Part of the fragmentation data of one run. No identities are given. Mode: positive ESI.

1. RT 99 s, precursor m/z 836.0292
337.1075 = 13, 353.0472 = 8, 392.9005 = 12, 405.0450 = 16, 428.0546 = 10, 464.0728 = 9, 498.9691 = 13, 509.0724 = 14, 530.1735 = 8, 537.1940 = 7, 540.9502 = 7, 557.8657 = 11, 572.8185 = 9, 650.6345 = 8, 675.9634 = 13, 689.7717 = 8, 712.8782 = 9, 745.0244 = 7, 808.0027 = 100, 808.0838 = 9, 809.0216 = 12, 836.0355 = 97

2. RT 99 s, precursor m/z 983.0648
203.0556 = 13, 324.9804 = 19, 414.2688 = 7, 416.7684 = 9, 477.0263 = 10, 646.8660 = 8, 654.9848 = 16, 670.8230 = 5, 681.7360 = 12, 681.7779 = 12, 720.9366 = 15, 753.1582 = 6, 757.0223 = 9, 789.9656 = 12, 853.0301 = 6, 921.9982 = 100, 922.1381 = 6, 923.0095 = 38, 924.0160 = 10, 924.0726 = 9, 925.2315 = 5, 944.0005 = 49

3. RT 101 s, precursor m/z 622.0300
269.9363 = 9, 307.9118 = 5, 317.2204 = 5, 333.9548 = 5, 360.6960 = 6, 360.8805 = 5, 366.1348 = 5, 380.9770 = 7, 391.8446 = 6, 393.9729 = 6, 402.8219 = 9, 412.7970 = 5, 413.9742 = 13, 473.7897 = 6, 480.9749 = 10, 513.9579 = 7, 532.8481 = 7, 540.0067 = 35, 557.9122 = 7, 559.0250 = 8, 569.0134 = 5, 622.0319 = 100

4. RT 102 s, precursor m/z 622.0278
310.9918 = 7, 338.7802 = 7, 344.9920 = 8, 368.8715 = 6, 370.0779 = 6, 379.9123 = 8, 382.9717 = 5, 393.9707 = 7, 413.0189 = 6, 435.0009 = 7, 439.1373 = 8, 452.9348 = 11, 455.9777 = 8, 477.9738 = 13, 490.9816 = 7, 494.9930 = 7, 505.9001 = 5, 540.0848 = 11, 541.0063 = 5, 559.0176 = 5, 608.9919 = 7, 622.0220 = 100

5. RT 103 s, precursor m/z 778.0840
201.0911 = 8, 366.9582 = 4, 434.9818 = 9, 472.7376 = 7, 508.8536 = 10, 539.8652 = 5, 567.0452 = 6, 592.9756 = 7, 598.6141 = 5, 598.8682 = 10, 604.8598 = 6, 626.9153 = 9, 656.8249 = 7, 675.7294 = 6, 677.3609 = 6, 693.9868 = 100, 694.2532 = 6, 695.0354 = 6, 733.9335 = 9, 742.6822 = 3

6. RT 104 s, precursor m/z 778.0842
389.0163 = 6, 404.8522 = 6, 427.7095 = 7, 454.6999 = 6, 490.9415 = 11, 498.3127 = 7, 518.9175 = 7, 520.2085 = 9, 535.8786 = 7, 538.5906 = 6, 577.6694 = 12, 597.9575 = 6, 605.8441 = 11, 620.9664 = 6, 632.9340 = 7, 641.4196 = 6, 665.1448 = 9, 693.9938 = 100, 694.9802 = 7, 695.9929 = 9, 736.0414 = 8, 750.6332 = 6

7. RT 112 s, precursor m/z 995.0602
223.1011 = 7, 403.4916 = 4, 450.4972 = 11, 459.0950 = 5, 459.9782 = 6, 504.7953 = 5, 606.8203 = 4, 610.0046 = 13, 660.9481 = 7, 689.3282 = 6, 696.2823 = 9, 707.7703 = 8, 737.9160 = 7, 738.8139 = 9, 750.7926 = 7, 801.1080 = 8, 844.0689 = 4, 904.0577 = 10, 922.0086 = 100, 923.0090 = 59, 943.9963 = 9, 954.1154 = 6

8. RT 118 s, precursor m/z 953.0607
208.1203 = 13, 254.2135 = 14, 396.4808 = 16, 418.9774 = 13, 451.4857 = 20, 492.0693 = 11, 498.3172 = 8, 498.4944 = 15, 573.6371 = 9, 628.8467 = 9, 663.8058 = 17, 668.0318 = 9, 679.9031 = 8, 721.9224 = 10, 732.6176 = 10, 738.7472 = 10, 749.2563 = 11, 762.9771 = 15, 795.9402 = 9, 865.9749 = 8, 901.9817 = 11, 922.0154 = 100

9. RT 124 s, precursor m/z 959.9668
222.1106 = 6, 249.0706 = 9, 385.0071 = 8, 386.7292 = 5, 451.3012 = 8, 469.9226 = 8, 471.9230 = 8, 480.4809 = 6, 529.0065 = 8, 575.6528 = 6, 577.7987 = 5, 600.6676 = 8, 612.4496 = 4, 662.8506 = 6, 758.8579 = 5, 789.9902 = 6, 825.0248 = 4, 828.9846 = 17, 951.5123 = 4, 957.9914 = 100, 958.1101 = 6, 959.9757 = 5

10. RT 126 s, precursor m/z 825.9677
360.9043 = 3, 459.9234 = 3, 474.9782 = 3, 475.9571 = 3, 516.7728 = 3, 556.7386 = 3, 559.3474 = 4, 608.9646 = 2, 611.9886 = 2, 632.7975 = 3, 646.0562 = 2, 664.6877 = 4, 671.8802 = 3, 672.9198 = 2, 686.9855 = 3, 688.9945 = 3, 693.2469 = 2, 702.6061 = 3, 720.1531 = 2, 783.9295 = 3, 822.0143 = 12, 825.9702 = 100

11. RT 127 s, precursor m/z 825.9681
350.9569 = 4, 355.0435 = 3, 456.7750 = 3, 465.9238 = 4, 469.0137 = 5, 510.8265 = 3, 526.9053 = 3, 558.9414 = 3, 562.8008 = 3, 577.1175 = 3, 596.8224 = 3, 606.7167 = 3, 614.6179 = 3, 646.8815 = 3, 655.9697 = 3, 658.9413 = 2, 704.4333 = 3, 712.8553 = 3, 768.1888 = 3, 808.8003 = 4, 822.0273 = 11, 825.9675 = 100

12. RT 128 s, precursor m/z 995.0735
326.7760 = 6, 337.1151 = 14, 416.9286 = 8, 454.9178 = 6, 578.7421 = 9, 592.8336 = 6, 642.6033 = 6, 650.9298 = 7, 694.0035 = 9, 698.9473 = 7, 703.0191 = 12, 712.8862 = 16, 789.9927 = 9, 810.0025 = 9, 813.2596 = 10, 915.9943 = 10, 922.0076 = 100, 922.3899 = 14, 922.9176 = 10, 923.0365 = 12, 923.0889 = 15, 923.9045 = 7

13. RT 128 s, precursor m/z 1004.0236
445.9978 = 10, 481.8602 = 13, 492.7874 = 11, 507.4910 = 12, 539.5222 = 15, 543.5043 = 13, 547.5037 = 9, 561.0360 = 14, 700.4446 = 9, 735.6535 = 8, 740.9639 = 8, 751.0771 = 8, 751.7343 = 10, 796.0392 = 15, 906.9678 = 10, 922.0171 = 26, 923.0306 = 8, 943.9919 = 100, 944.1043 = 10, 944.9717 = 21, 945.0493 = 22, 946.0186 = 11

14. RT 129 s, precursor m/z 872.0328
388.9418 = 14, 407.0949 = 19, 509.1441 = 15, 556.7484 = 11, 574.9703 = 11, 593.1068 = 9, 593.8978 = 13, 600.7679 = 16, 605.8208 = 13, 605.9700 = 20, 612.8406 = 9, 621.9897 = 17, 622.9592 = 11, 625.9899 = 9, 682.6541 = 8, 685.0005 = 23, 731.9679 = 9, 755.1251 = 9, 821.9272 = 16, 827.9049 = 12, 829.9828 = 100, 831.0228 = 7

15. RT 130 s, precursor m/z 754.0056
321.0831 = 7, 364.9652 = 5, 380.8491 = 5, 388.9874 = 6, 406.1564 = 8, 447.9182 = 7, 459.9252 = 7, 520.8173 = 8, 550.7214 = 6, 559.4783 = 9, 562.8401 = 6, 566.0460 = 6, 577.9738 = 6, 581.9297 = 6, 602.7833 = 8, 623.0815 = 8, 668.8118 = 8, 698.1788 = 9, 711.9531 = 100, 712.9575 = 10, 713.9575 = 36, 714.9619 = 11

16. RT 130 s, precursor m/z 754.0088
280.1148 = 5, 322.9140 = 10, 400.9045 = 6, 429.4136 = 7, 447.9197 = 7, 480.3448 = 7, 497.8874 = 7, 552.1233 = 6, 556.9542 = 8, 572.8726 = 9, 579.9434 = 18, 586.0624 = 5, 601.9442 = 5, 611.8702 = 8, 622.9344 = 7, 627.2721 = 6, 633.8628 = 5, 676.0028 = 6, 711.9568 = 100, 712.9759 = 14, 713.9523 = 30, 734.7847 = 7

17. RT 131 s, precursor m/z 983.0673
478.0374 = 13, 504.1186 = 13, 551.7769 = 9, 616.7473 = 11, 625.7356 = 9, 670.7256 = 7, 680.0517 = 12, 684.1716 = 9, 693.2624 = 17, 719.0834 = 6, 748.6636 = 11, 773.1104 = 7, 809.9388 = 11, 845.1322 = 14, 847.6335 = 9, 893.0575 = 8, 921.9975 = 100, 923.0073 = 43, 940.9330 = 10, 943.9733 = 13, 945.0040 = 9, 951.4723 = 11

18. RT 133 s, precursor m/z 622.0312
229.0778 = 7, 245.9295 = 8, 248.9187 = 7, 328.9771 = 12, 339.2172 = 7, 344.3806 = 6, 351.9550 = 6, 354.9368 = 7, 401.1544 = 11, 428.0084 = 8, 440.0188 = 8, 441.1825 = 7, 458.9673 = 8, 470.8436 = 8, 470.9091 = 8, 486.8957 = 7, 496.9344 = 8, 519.2204 = 7, 540.0199 = 14, 558.0172 = 12, 569.7797 = 8, 622.0298 = 100

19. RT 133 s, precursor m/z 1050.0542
420.9810 = 11, 521.6984 = 11, 643.9601 = 11, 706.8611 = 13, 841.3902 = 16, 862.9150 = 14, 875.0566 = 18, 888.8132 = 14, 893.6614 = 11, 918.9742 = 16, 921.1093 = 10, 922.0102 = 100, 923.0230 = 18, 923.4166 = 15, 939.7799 = 12, 943.9954 = 16, 954.9485 = 10, 1005.9673 = 29, 1006.9604 = 12, 1013.9562 = 10, 1029.9131 = 18, 1031.9005 = 11

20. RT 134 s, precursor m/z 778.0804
380.0342 = 6, 392.9900 = 13, 428.9664 = 9, 548.9272 = 13, 562.9675 = 16, 566.2275 = 12, 570.8592 = 12, 587.9118 = 10, 593.7717 = 8, 612.1167 = 11, 642.3626 = 15, 658.8174 = 11, 683.6072 = 17, 690.1306 = 12, 693.9936 = 100, 695.0060 = 35, 697.4865 = 5, 731.3077 = 9, 762.4677 = 10

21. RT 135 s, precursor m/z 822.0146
182.0952 = 9, 262.0155 = 12, 355.0054 = 9, 464.4547 = 9, 473.1389 = 10, 500.0357 = 8, 506.7800 = 6, 522.9969 = 8, 528.7474 = 9, 536.9161 = 8, 543.0364 = 6, 560.4707 = 14, 567.9773 = 8, 630.8778 = 8, 632.9735 = 7, 640.7537 = 8, 658.9615 = 11, 691.0052 = 8, 764.9589 = 6, 771.3818 = 11, 791.9102 = 11, 822.0193 = 100

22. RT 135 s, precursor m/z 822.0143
175.0341 = 6, 225.1408 = 8, 277.2128 = 9, 348.0024 = 8, 366.9367 = 8, 405.9365 = 8, 480.5325 = 9, 489.8210 = 9, 490.8923 = 6, 512.8593 = 8, 532.3574 = 10, 562.6558 = 11, 582.9051 = 6, 596.8966 = 7, 605.9542 = 6, 634.1725 = 7, 658.8777 = 6, 690.0007 = 16, 691.8048 = 6, 693.9481 = 10, 738.3839 = 6, 822.0223 = 100

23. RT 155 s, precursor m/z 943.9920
301.0757 = 12, 323.0538 = 12, 414.0044 = 8, 447.5318 = 11, 451.4919 = 10, 489.4719 = 6, 498.9779 = 7, 513.9337 = 6, 516.4995 = 9, 516.7883 = 8, 540.7220 = 7, 565.0281 = 7, 581.0453 = 7, 599.9265 = 6, 633.8106 = 11, 645.0051 = 8, 682.3891 = 8, 686.9558 = 6, 713.1284 = 7, 745.1081 = 8, 902.9909 = 9, 943.9995 = 100

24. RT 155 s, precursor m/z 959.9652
195.0992 = 9, 337.1280 = 8, 480.4760 = 10, 489.2136 = 15, 507.4818 = 16, 559.9958 = 9, 566.6628 = 14, 607.4387 = 20, 642.9808 = 9, 669.1358 = 19, 682.0433 = 11, 704.0236 = 12, 718.7523 = 10, 719.7987 = 8, 724.0925 = 14, 726.0383 = 11, 728.0826 = 9, 729.8696 = 9, 843.1307 = 7, 844.1010 = 14, 919.9735 = 8, 957.9908 = 100

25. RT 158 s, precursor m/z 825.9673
197.0777 = 3, 291.1230 = 3, 303.0577 = 3, 308.9847 = 6, 381.0568 = 3, 432.9651 = 3, 433.0235 = 3, 484.8115 = 3, 493.0102 = 4, 556.9730 = 3, 581.9291 = 5, 610.0201 = 3, 629.5636 = 3, 630.1315 = 3, 652.1050 = 4, 668.4734 = 3, 693.9294 = 3, 726.9489 = 3, 754.8964 = 4, 822.0141 = 8, 823.0145 = 3, 825.9667 = 100

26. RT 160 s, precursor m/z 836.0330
348.8410 = 9, 415.9656 = 15, 442.9012 = 10, 456.1130 = 13, 458.9601 = 10, 479.0901 = 11, 495.0224 = 17, 496.0152 = 12, 500.9341 = 9, 561.1739 = 11, 636.9304 = 14, 645.9276 = 11, 659.9381 = 10, 663.1287 = 11, 700.8351 = 14, 704.8233 = 9, 708.9311 = 9, 754.3448 = 12, 761.2714 = 9, 807.9951 = 100, 809.0127 = 28, 836.0305 = 75

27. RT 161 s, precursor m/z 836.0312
255.1256 = 16, 302.0676 = 11, 311.1736 = 12, 409.1742 = 12, 434.9614 = 10, 516.8322 = 12, 532.0353 = 12, 545.1178 = 11, 551.9987 = 13, 563.0930 = 11, 609.5888 = 11, 613.9468 = 18, 616.8298 = 16, 620.0634 = 14, 627.4419 = 11, 664.4639 = 14, 675.9759 = 13, 690.8293 = 13, 740.8153 = 10, 808.0059 = 100, 832.0462 = 14, 836.0378 = 67

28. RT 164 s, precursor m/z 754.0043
310.1761 = 9, 438.9205 = 9, 455.0569 = 10, 475.0703 = 12, 481.9989 = 9, 493.0580 = 12, 500.1264 = 9, 500.9960 = 11, 527.0102 = 10, 530.9069 = 11, 531.4719 = 16, 553.9770 = 17, 556.8002 = 10, 579.9418 = 14, 582.9218 = 11, 583.9600 = 10, 597.9402 = 13, 650.5847 = 16, 711.9557 = 100, 712.0298 = 10, 712.9631 = 29, 713.9471 = 44

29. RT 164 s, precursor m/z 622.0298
247.0816 = 12, 269.9945 = 8, 343.9410 = 10, 351.9594 = 7, 355.0043 = 6, 371.0696 = 10, 386.8800 = 8, 402.8133 = 13, 409.0149 = 8, 416.9594 = 10, 447.2044 = 6, 456.8972 = 8, 458.0802 = 6, 467.1365 = 9, 493.5020 = 10, 498.7358 = 7, 521.1128 = 6, 525.8420 = 7, 540.0351 = 8, 557.8812 = 10, 618.7756 = 6, 622.0266 = 100

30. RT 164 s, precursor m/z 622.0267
219.0180 = 10, 280.9859 = 9, 313.1362 = 7, 313.2737 = 9, 321.0689 = 11, 323.0593 = 8, 323.2523 = 9, 335.0569 = 9, 350.9637 = 12, 379.9480 = 12, 419.1356 = 11, 449.0026 = 9, 503.1447 = 10, 526.8988 = 8, 526.9896 = 7, 534.2969 = 11, 539.9988 = 10, 558.0262 = 19, 569.4385 = 8, 571.1297 = 9, 583.0615 = 6, 622.0297 = 100

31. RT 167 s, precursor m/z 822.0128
340.8741 = 20, 372.0086 = 11, 461.1528 = 8, 519.0243 = 8, 526.0226 = 11, 538.9999 = 9, 543.0721 = 13, 567.0876 = 8, 570.1736 = 9, 594.9869 = 15, 603.9918 = 13, 612.3792 = 13, 612.7283 = 9, 656.1803 = 8, 666.0119 = 8, 671.9773 = 11, 680.7484 = 8, 682.6904 = 14, 692.9138 = 11, 693.9376 = 10, 723.9368 = 8, 822.0183 = 100

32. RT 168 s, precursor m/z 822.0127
360.1108 = 14, 379.0605 = 9, 425.9326 = 8, 431.0240 = 8, 493.9000 = 9, 504.7008 = 8, 520.8991 = 9, 546.4934 = 8, 568.0692 = 16, 572.9784 = 10, 581.0291 = 10, 590.8968 = 7, 633.0003 = 8, 664.7903 = 8, 685.1372 = 8, 688.0134 = 8, 694.0093 = 12, 703.0999 = 7, 707.8494 = 8, 716.0391 = 7, 731.9437 = 8, 822.0137 = 100

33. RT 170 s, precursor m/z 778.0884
321.0881 = 12, 368.9179 = 14, 372.0451 = 10, 404.0538 = 10, 445.1279 = 7, 446.7152 = 8, 454.8733 = 9, 459.3948 = 10, 478.9644 = 7, 479.1951 = 9, 502.8469 = 10, 508.1795 = 9, 599.0102 = 13, 599.0958 = 10, 620.9174 = 9, 624.1089 = 8, 634.8455 = 11, 662.9807 = 10, 693.9998 = 100, 694.9888 = 22, 695.0346 = 15, 714.9667 = 9

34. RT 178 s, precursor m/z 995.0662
207.1031 = 18, 272.1518 = 10, 311.1983 = 8, 445.0014 = 17, 502.4900 = 7, 510.4960 = 10, 539.8782 = 9, 613.9049 = 16, 693.1224 = 9, 703.9825 = 8, 718.1716 = 10, 719.1078 = 10, 720.9527 = 8, 746.6925 = 11, 789.9851 = 7, 817.1331 = 9, 876.9951 = 13, 922.0104 = 100, 922.1256 = 14, 923.0103 = 34, 924.0079 = 8, 969.0906 = 8

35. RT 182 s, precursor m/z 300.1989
177.0885 = 16, 183.0666 = 23, 201.1828 = 14, 202.1060 = 100, 202.1537 = 11, 202.8774 = 10, 213.0393 = 14, 216.1300 = 44, 217.1301 = 16, 223.2021 = 12, 228.1439 = 22, 229.0229 = 17, 229.1199 = 16, 231.1013 = 16, 235.8359 = 10, 256.1957 = 15, 257.2481 = 50, 259.2573 = 15, 268.0060 = 18, 275.2590 = 25, 284.1776 = 10, 285.2696 = 16

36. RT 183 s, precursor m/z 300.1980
180.9761 = 13, 187.1703 = 15, 196.1443 = 10, 202.1082 = 100, 203.0710 = 14, 204.1145 = 16, 215.2009 = 18, 216.1244 = 40, 223.1124 = 14, 227.0706 = 18, 228.1391 = 11, 242.1429 = 12, 245.2195 = 13, 256.9932 = 11, 263.0146 = 13, 267.1887 = 13, 272.1718 = 13, 275.2525 = 11, 281.0583 = 13, 284.1137 = 14, 284.1842 = 13, 285.2790 = 33

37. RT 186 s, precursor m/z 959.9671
442.1153 = 9, 465.1777 = 7, 487.3087 = 8, 507.4958 = 9, 526.6827 = 7, 582.8510 = 6, 591.1809 = 6, 652.1495 = 9, 695.8091 = 8, 726.8194 = 9, 734.7927 = 5, 736.8047 = 8, 742.0417 = 8, 747.9172 = 7, 761.1882 = 9, 762.7295 = 9, 789.2920 = 6, 794.8918 = 6, 870.0845 = 5, 879.2274 = 6, 945.0091 = 8, 957.9979 = 100

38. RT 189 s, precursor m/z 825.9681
202.9451 = 5, 213.1153 = 4, 484.0986 = 4, 501.5180 = 4, 521.8765 = 6, 544.8337 = 3, 546.2220 = 4, 594.1057 = 5, 611.2762 = 5, 627.2272 = 4, 671.8661 = 4, 693.9383 = 5, 693.9897 = 6, 695.9412 = 4, 713.8788 = 3, 715.9708 = 3, 753.0783 = 4, 771.2288 = 4, 822.0009 = 7, 823.0546 = 4, 824.0178 = 4, 825.9675 = 100

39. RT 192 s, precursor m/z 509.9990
238.0080 = 51, 249.2019 = 34, 266.0360 = 36, 268.9706 = 47, 311.9735 = 39, 340.0916 = 36, 350.9135 = 33, 357.0304 = 38, 358.1556 = 39, 368.9683 = 46, 372.9824 = 40, 374.2481 = 48, 377.4671 = 54, 385.0084 = 37, 395.4798 = 76, 396.4864 = 37, 411.9079 = 44, 411.9914 = 37, 425.4644 = 59, 442.4911 = 89, 451.4863 = 100, 490.2451 = 34

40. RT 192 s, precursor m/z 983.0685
322.0490 = 11, 409.3929 = 10, 557.9934 = 14, 582.0072 = 7, 597.1572 = 6, 623.0413 = 10, 668.8341 = 8, 692.0116 = 11, 711.9478 = 7, 715.4843 = 8, 732.9896 = 7, 733.8237 = 6, 745.5768 = 7, 782.8346 = 8, 790.9584 = 8, 824.9212 = 6, 832.8765 = 6, 902.0524 = 10, 918.2526 = 6, 922.0082 = 100, 922.9847 = 14, 943.9893 = 24

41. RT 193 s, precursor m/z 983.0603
271.0973 = 8, 420.9074 = 11, 445.1010 = 13, 461.2140 = 7, 504.7148 = 8, 508.0175 = 10, 527.0632 = 9, 592.4201 = 7, 618.0339 = 7, 678.5201 = 7, 704.1351 = 8, 714.6039 = 7, 715.0243 = 7, 725.8709 = 10, 728.6182 = 11, 752.0934 = 8, 755.0787 = 10, 838.5986 = 7, 922.0051 = 100, 922.1780 = 7, 923.0280 = 13, 943.9792 = 9

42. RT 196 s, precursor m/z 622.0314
256.0500 = 6, 267.9476 = 6, 283.9674 = 6, 302.9318 = 7, 332.9379 = 6, 366.8452 = 10, 393.1219 = 9, 402.8651 = 7, 417.0688 = 6, 428.9759 = 10, 434.0072 = 7, 451.1537 = 8, 460.5363 = 12, 477.0968 = 9, 487.9646 = 7, 499.2003 = 10, 511.2610 = 9, 541.1900 = 6, 551.1738 = 7, 558.0120 = 8, 606.0391 = 6, 622.0342 = 100

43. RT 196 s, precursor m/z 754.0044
260.7937 = 9, 377.0562 = 9, 383.1931 = 11, 399.9763 = 10, 412.9224 = 11, 429.1515 = 9, 448.8998 = 8, 487.2010 = 12, 493.8198 = 9, 496.9125 = 8, 517.8284 = 9, 543.8613 = 10, 559.8835 = 8, 569.0685 = 9, 579.9299 = 13, 598.1481 = 11, 635.2068 = 11, 673.2856 = 8, 711.9564 = 100, 712.1635 = 8, 712.9680 = 20, 713.9634 = 40

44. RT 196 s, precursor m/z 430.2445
206.0792 = 19, 209.0959 = 19, 211.0555 = 7, 213.1623 = 12, 216.1230 = 100, 217.1337 = 10, 223.0033 = 11, 228.0382 = 11, 240.9123 = 12, 247.0893 = 23, 257.1044 = 15, 268.0706 = 11, 271.0986 = 17, 327.9072 = 7, 330.9701 = 11, 352.0797 = 10, 354.8235 = 14, 357.1503 = 5, 359.2448 = 11, 409.1562 = 9, 410.8671 = 10, 427.3540 = 8

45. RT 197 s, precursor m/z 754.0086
315.1350 = 9, 359.0177 = 8, 375.0448 = 14, 409.2204 = 13, 413.9886 = 12, 478.1279 = 9, 489.9302 = 8, 508.8607 = 11, 538.9602 = 12, 562.5673 = 13, 579.9677 = 14, 592.9446 = 12, 599.9299 = 12, 630.8323 = 15, 635.9320 = 9, 638.8206 = 10, 655.9711 = 8, 709.3259 = 8, 711.9573 = 100, 712.9565 = 20, 713.9409 = 47, 736.2935 = 14

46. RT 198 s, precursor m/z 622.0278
187.1314 = 9, 239.0651 = 8, 299.0435 = 6, 310.0580 = 12, 314.0970 = 6, 318.8288 = 6, 331.2147 = 6, 331.9488 = 6, 351.0909 = 9, 361.0869 = 8, 363.0601 = 8, 394.8778 = 8, 421.0635 = 6, 455.9971 = 8, 476.0024 = 7, 478.9929 = 6, 490.2249 = 8, 498.8876 = 6, 520.6829 = 8, 540.0015 = 12, 563.1273 = 7, 622.0283 = 100

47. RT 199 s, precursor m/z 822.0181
238.1494 = 13, 313.0784 = 10, 335.1334 = 20, 347.1037 = 15, 480.5202 = 24, 496.9387 = 12, 497.5911 = 11, 506.8766 = 11, 515.3196 = 11, 557.2154 = 13, 580.6796 = 18, 587.0513 = 14, 600.7267 = 22, 606.2212 = 10, 648.7911 = 15, 662.9435 = 12, 670.1917 = 15, 682.6641 = 12, 738.9633 = 11, 786.1375 = 17, 807.3134 = 11, 822.0112 = 100

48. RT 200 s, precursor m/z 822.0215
209.1180 = 15, 442.2084 = 17, 481.0250 = 12, 488.9223 = 21, 499.0475 = 14, 514.0283 = 13, 518.0929 = 19, 521.8044 = 14, 529.1131 = 15, 545.9519 = 13, 562.6508 = 12, 572.0881 = 16, 602.9595 = 15, 625.8996 = 11, 693.9424 = 16, 705.1239 = 12, 721.3026 = 18, 726.7413 = 20, 759.2007 = 14, 792.2303 = 13, 819.5693 = 12, 822.0114 = 100

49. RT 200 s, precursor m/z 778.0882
249.1210 = 11, 340.2168 = 10, 354.8576 = 9, 397.0161 = 13, 426.9243 = 7, 430.9258 = 7, 460.1332 = 7, 475.2158 = 8, 476.9682 = 7, 488.0967 = 8, 527.9199 = 10, 538.6767 = 8, 547.5281 = 7, 596.3232 = 7, 619.0256 = 7, 651.9459 = 9, 669.3190 = 11, 693.0453 = 7, 693.9863 = 100, 695.0111 = 9, 706.1673 = 8, 733.0058 = 8

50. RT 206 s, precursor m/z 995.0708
323.2903 = 13, 351.1715 = 15, 405.1527 = 16, 474.4592 = 16, 551.0060 = 18, 563.9984 = 13, 625.8601 = 15, 629.1587 = 13, 645.2624 = 13, 654.7407 = 14, 687.9959 = 13, 738.8324 = 14, 757.2393 = 15, 761.2022 = 17, 784.4828 = 16, 803.4991 = 19, 820.9399 = 15, 828.9216 = 16, 891.2778 = 17, 922.0146 = 100, 923.0097 = 35, 924.0407 = 15

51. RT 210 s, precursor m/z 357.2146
201.1336 = 9, 202.1080 = 46, 209.0773 = 10, 216.1219 = 100, 217.1289 = 7, 218.1397 = 10, 221.9554 = 12, 226.1281 = 7, 236.0339 = 12, 242.1434 = 9, 244.0971 = 8, 245.1581 = 26, 262.9292 = 8, 291.1997 = 12, 299.0162 = 10, 299.0907 = 8, 300.9827 = 7, 306.1399 = 11, 318.9861 = 9, 324.2171 = 7, 341.2043 = 8, 355.1660 = 9

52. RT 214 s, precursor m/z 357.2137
189.1613 = 10, 202.1073 = 18, 216.1248 = 100, 217.1219 = 11, 219.0088 = 6, 231.0183 = 8, 250.1525 = 14, 266.8824 = 18, 273.0308 = 12, 284.1865 = 7, 286.1115 = 8, 287.1616 = 8, 298.2077 = 13, 303.1215 = 8, 313.2073 = 7, 315.2193 = 10, 321.0068 = 13, 321.2086 = 11, 324.2144 = 35, 332.2184 = 9, 341.2464 = 14, 355.1419 = 7

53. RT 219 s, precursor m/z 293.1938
194.0892 = 19, 202.1206 = 45, 207.0988 = 16, 212.0948 = 19, 230.1050 = 100, 231.1578 = 8, 233.0306 = 26, 233.0907 = 25, 248.0761 = 22, 248.1168 = 71, 249.0689 = 18, 252.9811 = 14, 257.1196 = 28, 265.1617 = 25, 276.0866 = 11, 285.1115 = 8, 291.0617 = 21

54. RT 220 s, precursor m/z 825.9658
355.9715 = 3, 381.0214 = 4, 394.0230 = 5, 429.1712 = 3, 463.1754 = 4, 513.9021 = 4, 531.0383 = 3, 551.5478 = 6, 562.3789 = 4, 574.7468 = 4, 587.2836 = 4, 590.5179 = 4, 594.2040 = 3, 664.5260 = 4, 671.1417 = 4, 693.9342 = 4, 704.1389 = 4, 735.5513 = 6, 771.1049 = 3, 791.0636 = 3, 822.0174 = 16, 825.9668 = 100

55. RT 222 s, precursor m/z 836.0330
381.1365 = 12, 394.9783 = 13, 452.0113 = 19, 462.5279 = 17, 469.2795 = 18, 477.0222 = 12, 490.1132 = 13, 491.1669 = 14, 517.0632 = 13, 524.9970 = 14, 527.2993 = 13, 563.9716 = 25, 579.3974 = 15, 594.1172 = 12, 609.2003 = 15, 633.5129 = 14, 635.2720 = 13, 694.0103 = 13, 705.8919 = 12, 808.0004 = 75, 808.9941 = 43, 836.0338 = 100

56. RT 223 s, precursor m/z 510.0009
233.1497 = 24, 312.9668 = 29, 320.9782 = 20, 324.9920 = 22, 330.9816 = 32, 339.2442 = 36, 339.9688 = 21, 368.9710 = 47, 376.0419 = 29, 376.9770 = 19, 377.9846 = 31, 395.4821 = 100, 404.2003 = 28, 404.9974 = 22, 407.0156 = 19, 413.2560 = 24, 422.0887 = 21, 442.4773 = 21, 451.4868 = 28, 480.4951 = 26, 489.8715 = 21, 498.4991 = 23

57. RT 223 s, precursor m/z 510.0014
191.0252 = 47, 192.0620 = 45, 237.0753 = 47, 267.0503 = 60, 362.9430 = 43, 395.4812 = 52, 404.4879 = 57, 411.2562 = 44, 415.1305 = 67, 424.2131 = 50, 424.4749 = 53, 433.4867 = 70, 442.9917 = 56, 451.4964 = 100, 463.2050 = 60, 472.1878 = 56, 480.9700 = 78, 489.4735 = 47, 489.5201 = 87, 498.9961 = 54, 507.1443 = 44, 507.2737 = 44

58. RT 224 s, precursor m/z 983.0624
415.1454 = 8, 425.0157 = 8, 441.0432 = 8, 508.9091 = 9, 511.1822 = 7, 561.1434 = 7, 590.6797 = 10, 615.8837 = 8, 634.3881 = 7, 678.3043 = 10, 748.2285 = 8, 755.9946 = 9, 762.0632 = 8, 814.9355 = 9, 839.1540 = 12, 867.1207 = 12, 890.1761 = 8, 922.0072 = 100, 922.1069 = 9, 923.0009 = 24, 930.8623 = 9, 944.0059 = 14

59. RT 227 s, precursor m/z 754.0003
297.9578 = 7, 304.8943 = 8, 323.1873 = 8, 493.1281 = 8, 498.9425 = 8, 512.9225 = 7, 541.9347 = 9, 543.5436 = 8, 584.8794 = 7, 597.0746 = 7, 598.8550 = 7, 599.1138 = 8, 626.8394 = 8, 636.9748 = 7, 658.3012 = 9, 660.9210 = 7, 668.1492 = 8, 709.0545 = 7, 711.9573 = 100, 712.9535 = 24, 713.9573 = 37, 714.9483 = 9

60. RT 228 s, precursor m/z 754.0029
294.1159 = 8, 390.8288 = 5, 396.8661 = 6, 447.9456 = 6, 481.9184 = 6, 490.7453 = 7, 497.9335 = 5, 517.9880 = 8, 543.9114 = 5, 571.0158 = 5, 582.8962 = 6, 589.2579 = 9, 599.9572 = 6, 604.9407 = 8, 642.7735 = 7, 672.8644 = 5, 690.2870 = 6, 711.4869 = 6, 711.9598 = 100, 712.9625 = 17, 713.9569 = 39, 714.9609 = 13

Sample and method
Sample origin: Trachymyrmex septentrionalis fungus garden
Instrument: maXis
Sample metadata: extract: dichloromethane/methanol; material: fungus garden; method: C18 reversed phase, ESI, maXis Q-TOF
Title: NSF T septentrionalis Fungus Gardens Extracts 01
